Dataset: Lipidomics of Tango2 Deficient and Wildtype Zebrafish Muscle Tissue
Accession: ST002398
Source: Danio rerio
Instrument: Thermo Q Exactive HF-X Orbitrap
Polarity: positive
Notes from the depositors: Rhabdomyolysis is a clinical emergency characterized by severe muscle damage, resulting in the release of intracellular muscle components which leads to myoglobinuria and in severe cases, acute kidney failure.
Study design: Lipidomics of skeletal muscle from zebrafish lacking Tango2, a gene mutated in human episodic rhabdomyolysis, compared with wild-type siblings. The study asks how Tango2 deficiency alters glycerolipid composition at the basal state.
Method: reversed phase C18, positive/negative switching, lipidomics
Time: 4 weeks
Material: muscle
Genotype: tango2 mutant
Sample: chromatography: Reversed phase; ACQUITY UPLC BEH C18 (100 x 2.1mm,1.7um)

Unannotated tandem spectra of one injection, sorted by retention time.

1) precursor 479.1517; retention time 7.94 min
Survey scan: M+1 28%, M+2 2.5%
97.011   999, 479.153   77

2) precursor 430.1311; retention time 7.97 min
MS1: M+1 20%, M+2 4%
97.011   999, 430.132   59

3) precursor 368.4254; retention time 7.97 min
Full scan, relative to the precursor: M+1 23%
60.081   8, 327.078   10,
344.976   17, 368.426   999

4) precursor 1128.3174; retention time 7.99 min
91.058   305, 149.045   278,
167.056   452, 215.033   217,
215.060   120, 221.085   278,
225.043   533, 227.022   80,
239.095   946, 268.979   59,
281.051   121, 285.010   376,
295.104   55, 299.062   999,
341.019   133, 344.976   145,
355.070   825, 359.029   906,
400.986   80, 415.036   179,
418.997   129, 429.090   270

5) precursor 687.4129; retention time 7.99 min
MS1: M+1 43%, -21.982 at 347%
53.960   6, 184.073   12,
212.175   6, 215.132   83,
311.218   6, 385.331   6,
387.348   7, 425.243   12,
465.288   5, 481.310   6,
551.292   6, 565.501   6,
613.363   8, 629.400   37,
631.376   12, 647.402   26,
653.432   32, 669.423   52,
671.434   19, 673.419   10,
687.417   999

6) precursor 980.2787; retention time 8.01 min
73.047   396, 91.058   400,
149.045   258, 167.056   437,
221.085   246, 225.043   477,
227.023   49, 239.095   603,
281.051   156, 283.032   33,
285.011   265, 295.103   34,
299.062   999, 341.018   102,
344.978   187, 355.070   459,
358.978   39, 359.029   814,
400.984   37, 415.038   203,
418.996   85, 429.090   178

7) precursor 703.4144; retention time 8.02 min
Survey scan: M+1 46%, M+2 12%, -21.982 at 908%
89.060   54, 105.071   41,
131.086   42, 133.086   25,
184.074   127, 228.148   78,
384.327   120, 385.330   153,
386.335   48, 401.354   33,
402.356   90, 441.220   28,
483.228   89, 497.281   133,
631.319   63, 645.369   180,
647.350   76, 669.388   35,
670.384   34, 671.385   999,
685.402   77, 703.408   529

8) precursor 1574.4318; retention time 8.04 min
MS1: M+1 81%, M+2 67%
149.045   329, 167.056   692,
218.811   217, 221.085   305,
225.043   807, 226.044   108,
227.021   93, 239.095   978,
240.097   211, 241.094   108,
281.054   115, 285.010   362,
299.062   999, 300.062   204,
301.062   126, 344.979   120,
355.071   554, 356.071   168,
359.029   628, 360.031   177,
415.038   136, 429.091   113

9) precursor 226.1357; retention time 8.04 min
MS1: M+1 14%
151.088   6, 184.089   5,
208.125   9, 218.809   5,
226.136   999

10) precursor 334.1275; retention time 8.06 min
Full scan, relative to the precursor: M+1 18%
274.109   33, 294.115   999,
314.121   770, 334.128   371

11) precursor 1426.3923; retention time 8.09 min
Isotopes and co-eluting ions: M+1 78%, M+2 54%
149.045   290, 167.056   581,
221.085   304, 225.043   659,
226.043   157, 239.095   985,
240.096   163, 281.053   142,
285.010   349, 299.062   999,
300.063   320, 301.059   98,
344.976   157, 355.070   635,
356.072   215, 357.068   118,
359.029   648, 360.029   209,
361.029   142, 415.038   142,
418.995   100, 429.088   117

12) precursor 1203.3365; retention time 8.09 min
91.058   274, 149.045   254,
167.056   561, 221.085   247,
225.043   650, 226.045   93,
239.095   765, 240.095   173,
281.052   127, 285.011   277,
286.011   111, 299.062   999,
300.062   315, 344.976   170,
355.070   570, 356.069   249,
359.029   756, 360.029   302,
415.037   141, 418.996   114,
429.090   175, 430.090   100

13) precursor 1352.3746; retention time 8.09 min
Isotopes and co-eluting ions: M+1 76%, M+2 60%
149.045   343, 167.056   605,
221.084   306, 225.043   733,
226.044   134, 239.095   999,
240.097   170, 241.093   109,
281.052   121, 285.011   322,
299.062   958, 300.062   299,
301.059   175, 344.977   182,
355.070   572, 356.072   223,
357.066   144, 359.029   582,
360.029   258, 361.028   146,
415.037   152, 429.088   152

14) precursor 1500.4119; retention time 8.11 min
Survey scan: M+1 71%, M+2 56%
107.050   361, 119.086   196,
135.081   999, 149.045   330,
167.056   500, 221.085   342,
225.043   665, 239.095   996,
240.096   163, 281.052   137,
285.010   270, 295.135   179,
299.062   976, 300.063   270,
301.060   124, 301.633   139,
355.071   518, 356.071   163,
359.029   649, 360.029   190,
361.027   113, 415.037   128

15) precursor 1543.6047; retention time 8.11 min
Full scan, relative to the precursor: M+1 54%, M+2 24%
107.050   130, 135.081   999,
136.084   100, 161.060   64,
211.112   121, 216.534   111,
251.143   523, 252.147   130,
255.102   433, 256.105   81,
295.133   788, 296.137   170,
345.185   79, 509.197   78,
549.229   137, 550.234   81,
880.351   44, 1134.446   46,
1348.514   59, 1388.543   45,
1438.586   56, 1482.589   925

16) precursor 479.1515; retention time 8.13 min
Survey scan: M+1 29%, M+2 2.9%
97.011   999, 479.152   72

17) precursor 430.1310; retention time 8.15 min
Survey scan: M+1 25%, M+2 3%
97.011   999, 430.131   58

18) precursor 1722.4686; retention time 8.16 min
149.045   269, 167.056   490,
221.085   298, 225.043   779,
226.043   138, 239.095   957,
240.095   180, 281.052   125,
285.010   315, 295.103   71,
299.062   999, 300.063   222,
301.060   103, 344.976   156,
355.070   507, 356.069   166,
357.067   79, 359.029   533,
360.030   150, 415.036   132,
429.089   124, 705.738   92

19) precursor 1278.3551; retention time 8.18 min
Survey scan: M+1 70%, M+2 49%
91.058   205, 149.045   307,
167.056   612, 221.085   292,
225.043   591, 226.044   110,
239.095   828, 240.096   193,
241.094   109, 285.009   326,
299.062   999, 300.062   280,
301.060   178, 344.978   131,
355.070   617, 356.070   256,
357.069   149, 359.029   610,
360.030   231, 361.027   144,
415.037   147, 418.996   114

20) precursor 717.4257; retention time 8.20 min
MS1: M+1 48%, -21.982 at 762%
59.061   37, 60.916   43,
89.060   29, 228.149   44,
360.241   28, 387.267   31,
402.290   169, 416.306   103,
425.186   28, 441.215   46,
481.249   65, 482.256   27,
497.279   205, 535.295   29,
591.353   28, 613.339   50,
655.387   114, 669.405   999,
670.413   748, 687.412   153,
702.402   289, 702.536   36

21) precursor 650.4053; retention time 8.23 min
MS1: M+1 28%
57.071   202, 60.917   27,
60.920   28, 184.073   43,
369.089   256, 370.092   210,
425.151   375, 426.154   496,
439.203   26, 440.205   40,
481.214   346, 482.217   753,
496.269   20, 536.299   24,
537.277   312, 538.281   999,
593.360   59, 594.350   200

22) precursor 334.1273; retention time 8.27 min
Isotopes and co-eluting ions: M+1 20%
216.914   28, 274.109   32,
294.115   999, 314.121   813,
334.128   381

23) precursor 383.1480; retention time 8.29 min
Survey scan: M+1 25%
57.071   11, 60.921   8,
81.071   13, 109.101   8,
210.091   12, 327.078   67,
343.136   272, 360.028   8,
363.142   143, 383.148   999

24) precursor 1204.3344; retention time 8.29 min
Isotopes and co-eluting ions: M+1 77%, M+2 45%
91.058   319, 149.045   288,
167.056   618, 221.084   251,
225.043   578, 226.045   101,
239.095   788, 240.096   183,
281.052   102, 285.010   293,
299.062   999, 300.062   302,
301.060   202, 344.977   132,
355.070   497, 356.071   216,
357.069   175, 359.029   758,
360.030   250, 361.028   203,
415.038   145, 429.090   163

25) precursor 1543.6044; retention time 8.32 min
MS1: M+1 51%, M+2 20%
107.050   134, 121.029   38,
135.081   999, 136.084   99,
161.060   61, 211.112   109,
251.143   508, 252.146   122,
255.102   411, 256.105   85,
295.133   710, 296.137   177,
345.187   79, 509.196   58,
510.200   42, 549.229   130,
550.228   79, 625.260   38,
880.355   50, 1134.455   53,
1348.517   43, 1482.591   819

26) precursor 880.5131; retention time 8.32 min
86.097   96, 125.000   45,
184.074   999, 185.077   179,
186.078   45

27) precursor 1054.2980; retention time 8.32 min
73.048   577, 91.058   249,
149.045   299, 167.056   363,
221.085   270, 225.043   475,
239.095   713, 268.978   46,
281.052   162, 285.010   362,
295.103   39, 299.062   999,
341.017   83, 344.977   184,
355.070   803, 359.029   662,
373.081   45, 400.984   63,
415.038   185, 418.996   100,
429.088   133, 707.281   53

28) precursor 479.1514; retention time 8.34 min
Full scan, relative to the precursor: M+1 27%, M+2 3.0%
97.011   999, 479.153   73

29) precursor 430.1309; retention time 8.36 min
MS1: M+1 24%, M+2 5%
97.011   999, 215.056   34,
430.132   57

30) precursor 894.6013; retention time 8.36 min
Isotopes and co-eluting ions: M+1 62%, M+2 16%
86.097   82, 125.000   32,
184.074   999

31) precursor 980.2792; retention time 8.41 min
73.047   380, 86.097   95,
91.058   312, 149.045   263,
167.056   471, 184.074   48,
221.085   181, 225.043   390,
227.022   44, 239.095   585,
281.051   132, 285.010   255,
299.062   999, 341.019   116,
344.977   202, 355.071   455,
359.029   821, 415.039   202,
418.995   84, 429.091   201,
550.331   133, 703.977   44

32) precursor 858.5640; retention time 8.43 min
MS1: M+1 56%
86.097   73, 125.000   30,
184.074   999

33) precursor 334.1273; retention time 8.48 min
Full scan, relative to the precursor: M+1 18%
274.109   40, 294.115   999,
314.121   761, 334.128   358

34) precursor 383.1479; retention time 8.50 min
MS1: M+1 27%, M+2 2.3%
60.885   8, 81.070   13,
95.086   8, 109.102   8,
210.090   13, 215.114   15,
215.140   24, 327.078   9,
343.136   300, 363.142   141,
383.148   999

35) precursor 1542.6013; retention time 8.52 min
107.050   123, 121.029   42,
135.081   999, 161.060   53,
211.112   140, 237.091   45,
251.143   584, 255.102   474,
295.133   872, 345.185   129,
389.175   37, 461.246   47,
509.197   103, 549.227   187,
625.260   70, 879.357   77,
1093.425   49, 1133.461   62,
1347.500   49, 1387.564   55,
1437.598   49, 1481.588   835

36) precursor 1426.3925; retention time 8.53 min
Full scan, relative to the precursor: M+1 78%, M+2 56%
149.045   298, 167.056   522,
221.085   280, 225.043   574,
226.044   120, 239.095   933,
240.096   217, 281.053   109,
285.010   313, 299.062   999,
300.063   244, 301.060   143,
344.977   139, 355.071   589,
356.071   190, 357.068   105,
359.029   605, 360.029   218,
361.028   153, 415.038   161,
418.996   92, 429.088   132

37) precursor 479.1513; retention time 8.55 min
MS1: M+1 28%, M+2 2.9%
97.011   999, 423.173   21,
479.153   78

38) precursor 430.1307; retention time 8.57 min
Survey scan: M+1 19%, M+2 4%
97.011   999, 430.131   56

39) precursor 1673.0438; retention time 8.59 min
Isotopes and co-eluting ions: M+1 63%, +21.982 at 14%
115.055   25, 117.070   113,
119.086   109, 121.102   48,
129.070   58, 131.086   145,
133.102   64, 135.117   34,
143.086   53, 145.101   82,
147.117   27, 157.102   45,
159.118   52, 161.132   21,
169.102   20, 171.117   27,
173.133   20, 201.165   35,
354.280   52, 385.273   62,
695.505   999, 696.508   823

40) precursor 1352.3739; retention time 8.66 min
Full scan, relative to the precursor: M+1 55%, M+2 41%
149.045   300, 167.056   538,
221.085   242, 225.043   709,
226.044   147, 239.095   999,
240.096   191, 241.093   112,
281.053   148, 285.010   319,
299.062   993, 300.063   288,
301.060   133, 344.977   141,
355.070   597, 356.072   186,
357.070   146, 359.029   660,
360.030   238, 361.027   155,
415.036   163, 429.090   149

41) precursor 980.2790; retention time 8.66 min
73.048   413, 86.097   44,
91.058   388, 149.045   227,
167.056   422, 221.085   216,
225.043   454, 227.022   51,
239.095   596, 281.051   129,
285.010   223, 295.103   43,
299.062   999, 341.019   113,
344.976   156, 355.070   514,
359.029   787, 415.038   217,
418.993   61, 429.089   199,
503.106   48, 702.600   42

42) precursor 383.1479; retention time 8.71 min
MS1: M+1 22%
81.070   12, 95.086   7,
109.102   11, 210.090   13,
323.127   6, 327.078   10,
341.360   20, 343.135   308,
360.028   7, 363.142   153,
383.148   999

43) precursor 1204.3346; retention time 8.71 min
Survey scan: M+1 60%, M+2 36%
91.058   274, 149.045   289,
167.056   565, 221.085   248,
225.043   563, 239.095   891,
240.096   231, 241.093   138,
281.052   118, 285.010   312,
299.062   999, 300.063   308,
301.060   170, 344.976   154,
355.070   556, 356.071   207,
357.070   181, 359.029   695,
360.029   274, 361.026   234,
415.037   157, 429.090   148

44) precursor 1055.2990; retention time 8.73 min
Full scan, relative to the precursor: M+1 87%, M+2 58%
73.048   650, 91.058   293,
149.045   363, 167.056   403,
221.085   290, 225.043   477,
226.044   100, 239.095   678,
240.096   193, 281.052   158,
285.010   335, 286.011   107,
299.062   999, 300.063   346,
344.977   146, 355.071   729,
356.071   327, 359.029   569,
360.029   281, 415.037   161,
418.996   90, 429.089   132

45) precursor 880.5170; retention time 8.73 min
86.097   81, 125.000   38,
184.074   999

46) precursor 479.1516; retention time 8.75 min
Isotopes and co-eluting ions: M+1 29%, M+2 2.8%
97.011   999, 479.152   74

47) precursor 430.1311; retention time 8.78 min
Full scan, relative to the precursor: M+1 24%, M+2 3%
97.011   999, 430.132   70

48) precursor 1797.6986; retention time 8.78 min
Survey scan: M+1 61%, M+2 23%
135.081   999, 149.045   72,
167.056   102, 211.112   118,
225.043   165, 239.095   221,
251.143   562, 252.147   91,
255.102   394, 285.009   68,
295.133   794, 296.137   143,
299.062   225, 300.063   74,
345.185   104, 355.071   106,
359.029   131, 509.196   81,
549.226   137, 1692.696   66,
1735.705   78, 1736.685   918

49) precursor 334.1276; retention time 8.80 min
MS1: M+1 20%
274.109   35, 294.115   999,
314.121   719, 334.128   333

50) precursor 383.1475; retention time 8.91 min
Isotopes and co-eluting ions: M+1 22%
57.071   8, 60.921   8,
81.070   13, 100.113   7,
109.102   9, 210.090   9,
327.078   7, 343.136   289,
360.032   7, 363.142   134,
383.148   999

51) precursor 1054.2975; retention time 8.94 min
73.048   470, 89.060   29,
91.058   254, 149.045   322,
167.056   332, 221.085   263,
225.043   403, 239.095   674,
268.978   28, 281.052   141,
285.010   337, 295.103   43,
299.062   999, 341.019   83,
344.978   151, 355.070   839,
359.029   590, 400.986   72,
415.036   225, 418.995   84,
429.090   136, 701.846   40

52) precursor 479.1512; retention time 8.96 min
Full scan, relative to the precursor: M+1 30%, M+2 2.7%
97.011   999, 216.586   23,
479.152   77

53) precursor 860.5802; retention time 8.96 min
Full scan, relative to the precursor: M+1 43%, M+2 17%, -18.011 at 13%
86.097   79, 120.966   26,
125.000   29, 164.008   26,
184.074   999, 215.032   36,
215.058   28, 719.501   64

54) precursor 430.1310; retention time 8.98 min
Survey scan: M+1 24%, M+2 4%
97.011   999, 430.131   57

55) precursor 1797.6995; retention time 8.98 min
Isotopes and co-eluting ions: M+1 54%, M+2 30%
135.081   999, 149.045   85,
167.056   136, 211.112   122,
221.084   109, 225.043   222,
239.095   264, 251.143   564,
252.147   73, 255.102   430,
285.009   86, 295.133   841,
296.137   166, 299.062   261,
300.063   94, 345.185   91,
355.071   137, 359.029   166,
509.198   77, 549.228   171,
1735.657   89, 1736.686   878

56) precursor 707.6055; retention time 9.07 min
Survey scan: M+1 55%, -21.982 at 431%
60.924   12, 184.074   15,
186.078   6, 702.628   5,
702.751   8, 707.609   999

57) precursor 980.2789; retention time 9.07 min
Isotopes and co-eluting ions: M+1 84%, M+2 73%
73.048   399, 86.097   66,
91.058   400, 149.045   231,
167.056   384, 221.085   205,
225.043   362, 227.023   45,
239.095   634, 281.053   118,
285.010   291, 299.062   999,
341.016   111, 344.977   156,
355.070   472, 359.029   833,
400.988   39, 415.035   209,
418.995   105, 429.090   232,
645.633   39, 702.735   39

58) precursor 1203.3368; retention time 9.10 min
91.058   301, 149.045   270,
167.056   591, 221.085   277,
225.043   622, 226.043   125,
239.096   858, 240.097   220,
281.050   156, 285.010   330,
286.011   107, 299.062   999,
300.062   324, 344.977   174,
355.070   578, 356.071   224,
359.029   774, 360.029   290,
415.036   169, 418.995   119,
429.088   165, 430.090   114

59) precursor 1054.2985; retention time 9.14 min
73.048   484, 91.058   219,
149.045   316, 167.056   335,
221.085   292, 225.043   455,
227.023   44, 239.095   671,
268.978   30, 281.052   162,
285.010   316, 299.062   999,
326.965   35, 341.018   104,
344.976   145, 355.070   768,
359.029   605, 400.983   77,
415.036   170, 418.997   69,
429.089   152, 702.125   30

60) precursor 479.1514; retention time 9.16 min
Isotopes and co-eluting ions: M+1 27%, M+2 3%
97.011   999, 216.590   27,
479.152   84
